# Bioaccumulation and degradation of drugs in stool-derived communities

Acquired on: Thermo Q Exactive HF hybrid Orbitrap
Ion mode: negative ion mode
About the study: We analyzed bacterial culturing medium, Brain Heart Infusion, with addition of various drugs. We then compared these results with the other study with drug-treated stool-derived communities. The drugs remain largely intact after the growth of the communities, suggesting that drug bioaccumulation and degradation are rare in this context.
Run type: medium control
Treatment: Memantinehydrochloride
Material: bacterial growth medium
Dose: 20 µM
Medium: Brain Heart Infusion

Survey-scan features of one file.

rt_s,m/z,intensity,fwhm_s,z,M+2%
175,178.940,3.9e5,2,-,-
175,301.188,3.9e5,4,-,-
175,559.237,3.6e5,3,-,-
175,210.962,3.5e5,3,-,-
175,164.956,3.1e5,3,-,-
175,238.002,3.1e5,2,-,-
175,376.136,2.7e5,3,-,-
175,331.055,2.6e5,3,-,-
175,204.015,2.6e5,2,-,-
175,96.701,2.3e5,2,-,-
175,97.238,2.2e5,2,-,-
175,97.973,2.1e5,2,-,-
175,112.936,1.9e5,2,-,-
175,412.883,1.7e5,2,-,-
175,355.091,1.5e5,2,-,-
175,190.968,9.2e5,2,-,-
175,412.113,2.5e5,3,-,-
175,216.928,2.2e5,3,-,-
175,364.065,2.1e5,2,-,-
176,199.001,2.4e5,2,-,-
176,372.081,2.2e5,2,-,-
176,406.076,2.1e5,3,-,-
176,203.019,1.6e5,2,-,-
176,270.157,1.5e5,3,-,-
176,369.058,1.1e6,2,-,-
176,274.105,1.1e6,3,-,-
176,383.059,6.5e5,1,-,-
176,300.049,5.3e5,2,-,-
176,433.158,4.5e5,3,-,-
176,404.131,3.6e5,2,-,-
176,297.083,2.8e5,3,-,-
176,248.078,2.5e5,3,-,-
176,330.071,2.5e5,3,-,-
176,332.110,1.5e5,5,-,-
177,673.270,7.5e5,2,1,-
177,444.247,6.5e5,2,-,-
177,268.055,6.1e5,1,-,-
177,543.170,6.0e5,2,-,-
177,236.077,5.4e5,3,-,-
177,423.163,4.4e5,4,-,-
177,293.099,3.6e5,2,-,-
177,61.987,3.2e5,4,-,-
177,251.115,2.8e5,2,-,-
177,262.104,2.8e5,4,-,-
177,673.318,2.7e5,2,-,-
177,307.115,2.3e5,4,-,-
177,393.222,1.5e6,2,1,-
177,309.132,1.5e6,2,-,-
177,308.099,1.4e6,2,1,-
177,174.101,1.4e6,2,-,-
177,445.193,1.4e6,2,-,-
177,246.073,1.4e6,2,-,-
177,188.067,1.3e6,2,-,-
177,259.105,1.1e6,2,-,-
177,156.077,1.1e6,2,-,-
177,345.214,9.6e5,2,-,-
177,266.088,9.4e5,3,-,-
177,292.115,9.4e5,2,-,-
177,190.072,9.0e5,4,-,-
177,567.333,8.4e5,2,-,-
177,619.305,7.3e5,2,-,-
177,180.148,6.5e5,2,-,-
177,155.059,6.0e5,2,-,-
177,195.051,6.0e5,4,-,-
177,521.328,5.6e5,1,-,-
177,280.104,5.5e5,3,-,-
177,362.121,5.1e5,3,-,-
177,93.045,5.1e5,2,-,-
177,361.137,4.2e5,3,-,-
177,387.152,3.7e5,2,-,-
177,379.136,3.6e5,2,-,-
177,430.231,3.1e5,3,-,-
177,250.093,3.0e5,3,-,-
177,110.072,2.9e5,2,-,-
177,351.141,2.7e5,2,-,-
177,165.040,2.5e5,3,-,-
177,137.035,2.5e5,2,-,-
177,531.279,2.3e5,3,-,-
177,316.532,2.1e5,2,-,-
178,242.151,9.9e5,2,-,-
178,239.115,6.9e5,2,-,-
178,290.099,6.3e5,3,-,-
178,289.116,5.3e5,2,-,-
178,376.102,4.5e5,2,-,-
178,472.205,4.5e5,2,-,-
178,331.126,3.4e5,3,-,-
178,317.110,3.2e5,5,-,-
178,367.136,3.0e5,3,-,-
178,276.084,2.9e5,2,-,-
178,505.179,2.8e5,3,-,-
178,429.246,2.4e5,2,-,-
178,455.263,2.2e5,2,-,-
178,173.746,1.9e5,2,-,-
178,432.174,1.8e5,3,-,-
178,501.268,1.5e5,3,-,-
178,108.056,1.5e5,3,-,-
178,373.209,1.5e6,2,1,-
178,243.062,1.1e6,3,1,-
178,211.083,1.1e6,2,1,-
178,215.067,9.8e5,3,-,-
178,287.173,7.9e5,2,-,-
178,171.041,7.7e5,2,-,-
178,325.162,6.7e5,2,-,-
178,388.147,6.6e5,2,-,-
178,406.220,6.1e5,3,-,-
178,153.148,5.9e5,2,-,-
178,162.040,5.7e5,3,-,-
178,100.933,5.5e5,5,-,-
178,358.210,4.8e5,2,-,-
178,119.034,4.6e5,6,-,-
178,516.279,4.0e5,2,-,-
178,460.242,3.9e5,3,-,-
178,146.095,3.6e5,2,-,-
178,382.173,3.3e5,2,-,-
178,372.226,3.2e5,3,-,-
178,388.220,3.1e5,1,-,-
178,305.018,2.9e5,2,-,-
178,391.148,2.9e5,3,-,-
178,326.147,2.5e5,2,-,-
178,340.163,2.4e5,3,-,-
178,444.174,2.2e5,2,-,-
178,416.215,2.1e5,2,-,-
178,473.273,2.0e5,2,-,-
178,296.136,2.0e5,2,-,-
178,423.665,1.9e5,4,-,-
178,135.029,1.7e5,3,-,-
178,425.180,1.6e5,2,-,-
178,367.173,1.6e5,2,-,-
178,247.130,1.5e5,3,-,-
178,439.195,1.4e5,2,-,-
178,349.136,1.4e5,3,-,-
178,459.258,1.3e5,2,-,-
178,260.089,1.4e6,6,1,-
178,116.928,9.6e5,15,-,-
178,460.224,7.1e5,2,1,-
178,337.126,6.3e5,3,-,-
178,320.110,5.4e5,3,-,-
178,359.194,5.1e5,3,-,-
178,245.089,4.2e5,2,-,-
178,365.120,3.3e5,3,-,-
178,492.295,3.3e5,2,1,-
178,317.183,3.0e5,3,-,-
178,357.104,2.8e5,2,-,-
178,420.236,2.5e5,3,-,-
178,248.089,2.4e5,2,-,-
178,390.116,2.0e5,1,-,-
178,485.200,1.9e5,2,-,-
178,418.158,1.8e5,3,-,-
178,814.794,1.8e5,2,-,-
178,403.147,1.7e5,3,-,-
178,479.200,1.6e5,2,-,-
178,378.152,1.6e5,3,-,-
178,344.194,1.5e5,2,-,-
178,359.050,1.5e5,2,-,-
178,132.923,1.5e5,5,-,-
178,355.088,1.3e5,2,-,-
179,244.141,1.5e6,2,1,-
179,283.105,1.5e6,2,1,-
179,348.105,7.7e5,3,1,-
179,497.102,4.5e5,2,-,-
179,316.115,3.3e5,4,-,-
179,395.131,2.7e5,3,-,-
179,318.095,2.1e5,3,-,-
179,314.056,1.5e5,1,-,-
179,282.121,1.2e6,3,1,-
179,491.163,1.0e6,3,1,-
179,294.083,1.0e6,4,1,-
179,519.158,3.6e5,2,1,-
179,532.238,3.0e5,3,-,-
179,462.185,2.9e5,3,-,-
179,242.078,2.6e5,3,-,-
179,660.809,2.4e5,4,2,-
179,312.132,1.9e5,3,-,-
179,306.095,1.7e5,2,-,-
179,417.103,1.4e5,2,-,-
179,171.006,1.3e5,3,-,-
180,245.125,9.4e5,2,-,-
180,274.152,6.6e5,2,-,-
180,229.046,3.9e5,3,-,-
180,490.180,2.7e5,2,-,-
180,681.178,1.7e5,2,-,-
180,540.172,1.6e5,2,-,-
180,191.006,1.3e5,9,-,-
180,201.051,6.0e5,3,-,-
180,345.178,4.6e5,3,1,-
180,317.147,4.5e5,3,-,-
180,217.119,3.7e5,6,-,-
180,404.142,3.6e5,3,-,-
180,224.067,3.2e5,3,-,-
180,304.526,2.5e5,3,-,-
180,704.239,1.7e5,2,-,-
180,336.042,1.7e5,2,-,-
180,386.278,1.5e5,4,1,-
180,520.750,1.4e5,2,2,-
181,230.126,7.6e5,3,-,-
181,302.147,7.5e5,2,1,10
181,268.105,3.8e5,2,-,-
181,374.132,3.7e5,3,1,-
181,361.045,2.9e5,2,-,-
181,521.738,2.5e5,3,2,-
